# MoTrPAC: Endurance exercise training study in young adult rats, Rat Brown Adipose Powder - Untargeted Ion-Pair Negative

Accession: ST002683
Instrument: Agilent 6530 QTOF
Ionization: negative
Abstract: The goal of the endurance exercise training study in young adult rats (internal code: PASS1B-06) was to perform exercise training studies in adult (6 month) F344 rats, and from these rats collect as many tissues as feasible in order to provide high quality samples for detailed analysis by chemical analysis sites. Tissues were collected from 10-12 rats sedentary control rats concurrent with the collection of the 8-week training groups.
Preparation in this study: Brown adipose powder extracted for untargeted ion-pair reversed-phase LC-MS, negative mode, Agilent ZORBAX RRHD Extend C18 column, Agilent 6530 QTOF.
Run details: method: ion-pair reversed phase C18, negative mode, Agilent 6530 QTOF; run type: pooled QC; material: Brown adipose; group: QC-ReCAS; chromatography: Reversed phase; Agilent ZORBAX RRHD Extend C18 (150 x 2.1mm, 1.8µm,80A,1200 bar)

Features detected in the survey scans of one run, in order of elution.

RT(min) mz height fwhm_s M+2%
2.29 656.951 2.3e3 6 -
2.29 720.974 2.0e3 5 -
2.29 510.936 2.0e3 5 -
2.29 412.999 1.8e3 6 -
2.29 218.007 1.8e3 8 -
2.31 610.073 3.3e3 17 -
2.31 423.030 3.2e3 9 -
2.31 540.105 2.8e3 21 -
2.31 692.072 2.2e3 13 -
2.31 471.058 2.0e3 19 -
2.31 494.937 1.8e3 7 -
2.31 523.012 1.8e3 4 -
2.33 628.043 4.6e3 21 -
2.33 710.048 2.7e3 20 -
2.33 427.995 2.1e3 4 -
2.34 464.037 4.0e3 19 -
2.34 390.050 3.6e3 8 -
2.34 616.088 3.1e3 5 -
2.34 705.135 2.9e3 12 -
2.34 466.036 2.8e3 13 -
2.34 625.132 2.5e3 18 -
2.34 548.038 2.2e3 23 -
2.34 488.046 1.9e3 10 -
2.36 1079.940 8.1e3 3 -
2.36 402.159 3.7e3 10 -
2.36 472.053 3.5e3 23 -
2.36 611.181 3.1e3 10 -
2.36 312.070 2.3e3 21 -
2.36 119.036 2.3e3 6 -
2.36 687.163 2.3e3 17 -
2.36 549.145 1.9e3 7 -
2.36 641.120 1.9e3 9 -
2.36 701.110 1.9e3 9 -
2.38 136.108 6.9e3 9 -
2.38 600.250 5.9e3 8 -
2.38 536.218 5.7e3 7 -
2.38 383.143 4.8e3 8 -
2.38 277.084 4.5e3 8 -
2.38 671.323 4.4e3 6 -
2.38 517.040 3.6e3 7 -
2.38 689.296 3.2e3 4 -
2.38 576.162 3.2e3 7 -
2.38 246.028 3.2e3 13 -
2.38 394.073 3.0e3 13 -
2.38 535.109 3.0e3 5 -
2.38 682.254 3.0e3 7 -
2.38 688.184 2.9e3 5 -
2.38 429.102 2.7e3 7 -
2.38 221.085 2.6e3 6 -
2.38 567.190 2.6e3 6 -
2.38 631.220 2.5e3 8 -
2.38 742.396 2.4e3 5 -
2.38 582.178 2.3e3 6 -
2.38 776.210 2.3e3 7 -
2.38 512.082 2.3e3 11 -
2.38 384.147 2.3e3 17 -
2.38 696.205 2.2e3 6 -
2.38 670.215 2.2e3 6 -
2.38 676.133 1.9e3 4 -
2.39 523.156 8.6e3 10 -
2.39 512.227 7.8e3 8 -
2.39 388.053 7.4e3 14 -
2.39 589.319 7.1e3 6 -
2.39 594.230 7.0e3 6 -
2.39 218.111 6.8e3 10 -
2.39 541.129 6.8e3 10 50
2.39 470.056 6.3e3 23 -
2.39 423.083 6.2e3 7 -
2.39 215.065 6.2e3 8 -
2.39 310.151 6.2e3 8 -
2.39 114.935 6.0e3 16 -
2.39 612.202 5.5e3 7 -
2.39 530.198 5.3e3 7 -
2.39 270.005 4.9e3 9 -
2.39 595.340 4.9e3 6 -
2.39 465.146 4.9e3 9 -
2.39 623.132 4.8e3 10 -
2.39 524.265 4.8e3 8 -
2.39 453.193 4.6e3 8 -
2.39 583.300 4.6e3 6 -
2.39 665.304 4.5e3 6 -
2.39 448.193 4.5e3 4 -
2.39 694.206 4.4e3 8 -
2.39 676.233 4.1e3 8 -
2.39 618.222 3.9e3 8 -
2.39 607.291 3.8e3 5 -
2.39 454.216 3.7e3 6 -
2.39 461.122 3.2e3 8 -
2.39 594.134 3.0e3 5 -
2.39 683.273 2.9e3 6 -
2.39 677.342 2.9e3 6 -
2.39 295.204 2.9e3 7 -
2.39 316.171 2.8e3 7 -
2.39 765.276 2.8e3 6 -
2.39 747.307 2.7e3 5 -
2.39 700.225 2.7e3 6 -
2.39 308.048 2.7e3 10 -
2.39 448.282 2.7e3 4 -
2.39 601.268 2.6e3 5 -
2.39 467.142 2.6e3 8 -
2.39 385.140 2.6e3 6 -
2.39 288.181 2.6e3 5 -
2.39 753.327 2.5e3 5 -
2.39 456.213 2.5e3 5 -
2.39 352.011 2.4e3 19 -
2.39 535.198 2.3e3 8 -
2.39 588.211 2.2e3 7 -
2.39 424.140 2.2e3 17 -
2.39 538.216 2.2e3 6 -
2.39 379.173 2.1e3 4 -
2.39 544.135 2.0e3 5 -
2.39 523.056 2.0e3 8 -
2.39 432.075 2.0e3 9 -
2.39 173.962 1.9e3 4 -
2.39 276.026 1.9e3 7 -
2.39 303.083 1.9e3 10 -
2.39 620.218 1.8e3 4 -
2.41 459.126 8.2e3 8 -
2.41 306.053 8.1e3 12 -
2.41 377.123 7.4e3 8 43
2.41 376.099 6.8e3 23 -
2.41 529.176 6.3e3 10 -
2.41 371.188 5.7e3 8 -
2.41 115.921 5.2e3 15 -
2.41 417.065 4.7e3 8 -
2.41 605.160 4.3e3 11 -
2.41 547.149 3.9e3 10 -
2.41 561.169 3.4e3 9 -
2.41 606.270 3.2e3 8 -
2.41 517.139 3.2e3 12 -
2.41 570.142 3.1e3 6 -
2.41 699.115 2.8e3 11 -
2.41 303.943 2.8e3 14 -
2.41 614.200 2.6e3 7 -
2.41 599.142 2.4e3 11 -
2.41 539.011 2.4e3 6 -
2.41 487.089 2.2e3 6 -
2.41 367.974 2.2e3 8 -
2.41 200.057 2.2e3 15 -
2.41 770.188 2.0e3 7 -
2.41 435.034 1.9e3 8 -
2.41 519.036 1.9e3 8 -
2.41 707.131 1.8e3 8 -
2.43 131.916 4.5e3 16 -
2.43 478.143 4.1e3 11 -
2.43 118.928 4.1e3 16 -
2.43 430.076 3.9e3 11 -
2.43 617.112 3.8e3 10 -
2.43 549.216 3.1e3 8 -
2.43 499.067 2.7e3 10 -
2.43 303.044 2.6e3 8 -
2.43 625.203 2.5e3 9 -
2.43 629.153 2.5e3 10 -
2.43 476.075 2.4e3 22 -
2.43 646.018 2.4e3 7 -
2.43 781.124 2.2e3 10 -
2.43 681.144 2.2e3 16 -
2.43 385.946 2.2e3 23 -
2.43 279.040 2.0e3 12 -
2.43 468.053 1.9e3 21 -
2.44 552.060 5.8e3 24 41
2.44 100.934 5.4e3 14 -
2.44 368.077 4.2e3 12 -
2.44 446.066 4.1e3 13 -
2.44 390.053 3.5e3 9 -
2.44 554.128 3.3e3 12 -
2.44 505.088 3.0e3 15 -
2.44 199.851 2.8e3 25 -
2.44 472.127 2.7e3 9 -
2.44 467.050 2.6e3 14 -
2.44 412.067 2.3e3 17 -
2.44 630.038 2.0e3 25 -
2.44 619.113 1.9e3 9 -
2.44 564.018 1.9e3 20 -
2.44 560.145 1.8e3 9 -
2.44 629.044 1.8e3 6 -
2.46 534.085 6.1e3 24 -
2.46 546.041 5.4e3 19 -
2.46 487.132 5.1e3 12 -
2.46 458.102 4.5e3 25 -
2.46 528.070 4.0e3 23 -
2.46 111.021 3.8e3 13 -
2.46 634.063 3.4e3 20 -
2.46 110.025 3.2e3 16 -
2.46 416.017 3.2e3 13 -
2.46 345.992 2.7e3 16 -
2.46 576.103 2.2e3 9 -
2.46 488.051 1.9e3 8 -
2.46 722.004 1.9e3 4 -
2.46 582.008 1.9e3 16 -
2.46 543.037 1.9e3 5 -
2.48 443.001 3.2e3 6 -
2.48 610.066 3.1e3 9 -
2.48 407.068 3.0e3 9 -
2.48 382.982 2.9e3 15 -
2.48 516.990 2.5e3 4 -
2.48 483.054 2.3e3 10 -
2.48 506.025 2.2e3 17 -
2.48 347.047 2.1e3 14 -
2.48 467.950 1.9e3 30 -
